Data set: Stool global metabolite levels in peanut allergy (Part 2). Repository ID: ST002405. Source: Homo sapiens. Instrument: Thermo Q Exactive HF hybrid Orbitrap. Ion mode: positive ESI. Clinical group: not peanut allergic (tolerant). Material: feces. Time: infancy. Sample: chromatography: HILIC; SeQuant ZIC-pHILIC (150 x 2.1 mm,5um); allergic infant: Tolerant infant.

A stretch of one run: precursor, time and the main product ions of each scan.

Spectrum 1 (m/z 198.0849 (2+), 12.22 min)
64.417|7,66.585|5,70.699|7,74.679|7,77.882|5,77.942|8,77.959|7,77.998|9,78.036|5,78.064|6,81.535|6,85.252|6,107.879|8,121.788|7,128.233|5,132.781|5,137.069|23,138.053|265,153.063|259,154.873|5,155.079|136,164.032|6,169.191|7,170.265|6,180.075|8,181.058|251,198.085|1000,219.490|6

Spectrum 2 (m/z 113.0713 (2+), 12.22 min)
58.942|12,68.050|34,68.470|12,70.066|1000,77.858|11,84.913|12,86.061|52,86.370|11,89.002|11,96.045|17,113.071|244

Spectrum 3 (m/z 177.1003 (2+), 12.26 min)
70.066|259,71.069|367,113.071|63,114.075|219,115.059|36,115.087|24,116.071|15,116.091|82,117.074|49,142.069|11,159.077|55,160.080|1000

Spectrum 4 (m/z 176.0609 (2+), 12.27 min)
70.066|658,113.071|289,114.055|50,115.087|106,116.071|56,133.097|10,141.066|15,159.076|1000

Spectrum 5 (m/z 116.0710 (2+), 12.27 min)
57.316|12,57.705|10,58.939|13,69.077|11,69.160|11,70.066|1000,70.702|12,71.988|12,72.064|12,72.096|14,75.126|12,75.142|15,75.190|11,77.949|12,78.223|10,78.320|11,78.379|14,78.384|18,78.417|14,78.426|12,78.432|11,78.444|14,78.480|15,81.973|14,85.667|14,94.239|11,96.230|14,98.752|13,103.751|12,107.884|18,116.071|279,121.792|15,131.911|10

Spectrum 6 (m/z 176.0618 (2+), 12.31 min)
68.050|11,70.066|701,86.061|12,113.071|276,114.055|43,115.087|92,116.071|63,130.097|12,141.066|14,159.077|1000

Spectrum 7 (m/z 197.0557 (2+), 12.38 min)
68.050|8,70.690|8,74.201|9,74.237|8,74.264|8,77.462|10,77.517|12,77.530|10,77.546|8,77.937|9,78.035|10,80.979|9,81.002|7,81.033|10,84.610|8,84.631|8,84.647|12,84.659|8,84.727|9,84.761|11,88.635|8,88.709|8,92.987|10,93.043|8,96.220|9,97.572|8,105.045|11,119.813|7,125.035|14,133.040|57,151.050|87,169.061|34,179.045|27,182.150|8,197.056|1000,218.497|10

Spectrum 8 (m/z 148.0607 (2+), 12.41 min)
56.050|87,58.934|24,70.066|38,71.883|29,71.998|26,74.972|28,75.070|37,77.941|31,78.265|34,78.374|36,78.394|32,81.895|41,82.066|32,84.045|1000,85.659|38,86.061|33,86.360|26,93.959|22,94.016|24,102.055|353,107.869|21,107.880|33,112.076|39,114.831|25,117.070|44,130.050|265,130.087|176,131.054|26,133.089|26,133.240|27,133.264|23,135.909|24,148.060|154,152.123|25,154.279|24,169.635|23

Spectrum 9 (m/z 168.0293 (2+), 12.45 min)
51.024|8,56.050|21,66.035|40,78.035|20,94.029|233,112.040|11,122.024|54,140.034|447,168.029|1000

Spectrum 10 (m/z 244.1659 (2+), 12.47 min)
56.050|51,70.066|121,70.697|10,77.854|10,77.942|11,78.469|11,84.081|1000,101.108|150,107.882|11,116.071|73,129.103|137,132.452|10,147.113|98,154.496|16,182.529|10,209.129|36,226.156|86,227.103|18,227.139|104,244.166|565

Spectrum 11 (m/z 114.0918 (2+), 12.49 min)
55.055|11,66.795|10,68.050|20,69.071|56,69.457|11,69.561|11,70.066|67,72.082|13,72.377|13,72.444|10,72.488|13,72.494|12,72.515|12,72.519|13,75.611|12,75.638|11,77.945|11,78.780|10,78.806|12,78.831|10,78.876|13,78.923|10,78.932|12,79.055|60,82.504|10,86.275|15,90.334|11,94.686|10,94.694|10,96.082|83,97.066|16,107.880|13,114.092|1000,121.790|18,121.975|10,123.034|10

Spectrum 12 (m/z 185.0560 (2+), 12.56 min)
53.420|15,54.128|15,58.937|16,64.417|20,68.972|15,70.168|14,77.945|17,78.216|22,78.252|15,78.257|29,81.729|18,82.048|18,83.119|18,85.533|21,89.552|17,89.558|22,92.618|16,94.004|15,94.029|162,107.886|15,108.970|18,121.782|17,122.024|32,140.034|216,152.489|17,168.029|1000

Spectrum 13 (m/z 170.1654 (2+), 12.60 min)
54.126|15,55.055|23,58.156|8,58.758|9,63.077|11,66.262|9,70.695|11,71.061|68,74.793|12,74.826|10,77.940|15,78.051|11,78.111|12,78.168|14,78.184|10,78.210|18,83.061|51,83.086|16,85.364|16,88.088|50,89.414|11,89.445|12,93.822|11,95.061|43,96.225|12,107.876|17,108.641|10,108.671|12,152.119|20,153.074|16,159.062|15,170.165|1000,183.428|13

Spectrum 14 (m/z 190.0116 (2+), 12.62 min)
57.689|81,58.933|76,64.412|74,69.401|63,69.480|65,72.082|94,72.536|69,75.462|73,75.530|98,75.657|83,78.881|81,78.944|60,78.957|88,82.390|69,82.406|68,82.426|92,86.099|82,86.175|87,91.055|1000,97.304|71,107.877|109,120.081|157,149.023|153,155.039|86,155.054|111,159.059|91,183.207|77,190.011|629

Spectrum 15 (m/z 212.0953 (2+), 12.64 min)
58.066|56,59.050|10,70.066|8,72.082|44,88.076|28,90.092|28,123.011|28,168.069|13,212.095|1000

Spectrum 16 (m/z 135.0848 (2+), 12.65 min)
54.123|45,56.022|143,56.050|94,57.054|190,58.932|71,64.412|44,71.069|88,71.349|47,73.066|275,74.381|48,74.471|51,77.636|39,77.661|39,77.690|60,77.724|61,77.742|65,77.748|41,77.792|66,80.156|40,81.073|44,81.237|52,84.939|47,84.974|41,88.753|48,88.947|44,93.235|44,97.649|40,97.738|39,97.745|50,99.064|1000,107.877|43,117.075|273,118.059|43,121.775|53,132.584|58,135.084|73

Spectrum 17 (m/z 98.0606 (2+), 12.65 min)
52.327|19,55.019|1000,56.966|172,65.341|23,68.372|18,70.066|305,71.253|27,74.289|27,77.487|21,77.492|22,77.551|23,77.580|21,77.585|30,77.596|20,77.601|19,77.609|26,77.614|22,77.620|16,77.627|30,77.937|27,81.038|27,81.069|34,81.086|32,81.114|22,84.713|21,84.724|27,84.793|23,84.817|27,84.847|21,86.358|25,88.787|26,88.851|18,93.084|33,98.061|508,107.868|32

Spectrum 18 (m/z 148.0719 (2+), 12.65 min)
56.050|44,60.045|429,70.066|33,71.216|25,74.336|30,74.352|26,77.481|29,77.486|30,77.540|25,77.598|31,77.605|39,77.613|26,84.045|500,84.779|28,85.040|324,88.040|81,88.770|27,88.811|30,88.833|29,93.086|31,94.066|36,96.222|32,102.056|129,102.067|92,102.550|25,102.634|29,106.050|249,107.876|40,112.076|41,130.050|156,130.061|59,130.087|97,131.045|95,138.562|34,148.072|1000,159.066|27

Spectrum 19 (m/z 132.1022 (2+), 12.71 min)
60.045|30,68.050|46,70.567|37,70.696|39,71.298|31,72.407|35,72.413|32,72.441|41,75.507|55,75.520|35,75.525|38,77.941|34,78.770|41,78.794|58,78.823|43,78.828|50,78.842|43,78.910|47,79.055|140,81.058|51,82.333|38,82.417|47,82.466|42,86.097|848,86.152|54,86.257|39,86.359|51,96.081|586,107.875|40,114.092|352,121.776|31,132.102|1000

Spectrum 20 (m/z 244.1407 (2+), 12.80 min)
56.050|43,60.057|31,69.046|90,70.066|156,71.050|156,72.410|13,75.551|12,78.751|11,84.081|1000,88.040|10,101.108|116,107.869|13,112.087|20,113.071|12,115.051|42,116.071|62,121.777|14,123.092|13,129.102|142,130.086|10,139.087|41,147.113|81,157.097|17,185.092|289,209.128|39,226.155|75,227.114|66,227.139|72,244.140|998

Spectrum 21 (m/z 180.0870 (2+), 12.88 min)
56.966|328,68.050|146,69.034|205,70.066|85,74.025|74,75.447|53,77.947|53,78.816|56,78.937|54,80.050|81,82.303|65,86.088|51,86.367|56,90.140|54,90.181|49,90.364|49,91.055|57,94.483|50,96.231|60,97.992|72,98.061|253,99.045|380,100.985|50,107.885|54,115.055|85,116.071|213,117.055|444,117.070|363,126.116|54,134.081|543,144.066|256,145.065|190,154.880|48,162.076|654,163.075|572,180.086|1000

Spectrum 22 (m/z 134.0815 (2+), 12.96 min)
55.019|147,56.050|210,68.709|34,70.066|142,71.050|59,71.603|27,74.025|39,74.863|31,77.841|25,77.933|42,77.944|41,77.949|51,78.050|32,78.128|32,81.459|35,81.464|40,81.558|40,81.671|29,85.302|27,85.307|32,85.338|29,85.564|26,93.550|34,93.585|27,98.061|1000,98.241|28,99.045|43,107.885|31,116.071|256,116.506|30,117.055|45,120.900|27,127.307|36,129.012|27,129.952|27,134.082|169

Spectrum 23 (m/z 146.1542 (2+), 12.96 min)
60.082|184,69.071|105,71.866|11,71.890|13,71.930|13,71.957|11,74.942|12,74.983|13,75.069|15,75.097|12,78.232|12,78.275|15,78.280|14,78.294|11,78.299|14,78.357|14,81.764|12,81.794|17,81.799|12,81.924|11,85.519|11,85.556|14,85.603|14,85.644|15,86.362|15,87.045|21,87.081|11,96.225|12,98.533|13,103.633|13,107.880|14,121.788|13,127.621|11,132.242|11,146.154|1000,154.243|13

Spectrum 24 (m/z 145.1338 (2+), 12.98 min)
58.066|30,62.930|32,70.699|24,71.050|49,71.707|28,74.728|27,77.932|26,77.943|47,78.073|37,78.079|44,78.097|35,81.508|25,81.585|25,81.592|25,81.616|28,81.672|29,85.333|34,85.339|32,85.366|25,86.097|46,86.361|27,86.367|33,89.387|25,89.417|28,93.602|26,93.654|31,93.693|32,98.317|31,103.256|28,107.877|25,121.966|55,128.107|1000,145.134|46,158.525|26,159.071|23,164.566|23

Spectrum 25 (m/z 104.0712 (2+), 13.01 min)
51.906|42,53.113|47,58.066|419,58.937|62,62.151|53,64.419|59,68.050|231,69.197|52,69.201|54,69.405|67,72.107|57,72.333|73,75.209|60,75.233|69,77.947|60,78.511|70,78.536|75,78.706|52,78.734|58,78.763|73,82.062|85,82.141|58,85.802|50,85.860|65,85.879|67,86.025|53,86.061|461,86.097|75,86.124|47,86.366|52,87.045|88,90.143|59,94.376|58,94.497|79,96.231|66,104.071|1000

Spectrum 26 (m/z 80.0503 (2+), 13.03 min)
53.040|15,80.050|1000

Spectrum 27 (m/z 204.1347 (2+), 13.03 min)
56.050|21,56.739|16,68.694|18,71.628|21,71.824|18,74.628|17,74.704|18,74.746|20,77.942|17,77.973|21,78.073|21,78.078|24,78.209|20,84.081|1000,85.485|25,89.253|18,93.625|25,98.166|24,98.428|17,100.168|22,101.108|73,107.875|19,121.782|19,124.607|17,129.103|513,130.086|159,138.563|20,141.102|31,147.113|185,154.027|18,169.097|22,181.971|17,186.124|151,187.109|116,199.438|23,204.134|567

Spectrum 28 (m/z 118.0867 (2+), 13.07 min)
55.055|358,56.050|153,59.050|30,64.418|22,66.567|23,66.575|23,72.082|707,72.205|27,72.232|24,75.259|23,75.311|27,75.335|32,75.346|30,75.403|28,75.408|33,77.946|37,78.536|27,78.616|25,78.673|27,78.686|24,78.692|29,78.720|24,80.050|35,82.066|246,82.195|27,83.050|23,86.040|29,86.367|37,90.091|27,98.995|22,100.076|564,101.060|220,107.884|39,118.087|1000,121.792|24,138.572|29

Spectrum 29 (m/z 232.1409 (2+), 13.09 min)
58.939|8,60.057|44,70.066|303,71.050|14,72.082|30,75.260|10,78.538|9,78.562|13,78.586|11,78.614|8,78.664|9,78.781|9,82.072|9,82.092|10,96.229|12,100.051|59,107.884|8,109.588|9,112.088|17,115.087|13,116.071|66,121.447|9,121.794|8,129.103|9,158.092|65,161.409|8,172.109|47,173.043|38,173.092|62,175.119|50,197.104|14,198.088|36,214.129|9,215.114|119,228.499|9,232.141|1000

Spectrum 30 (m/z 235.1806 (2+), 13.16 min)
58.066|55,86.097|1000,235.181|492
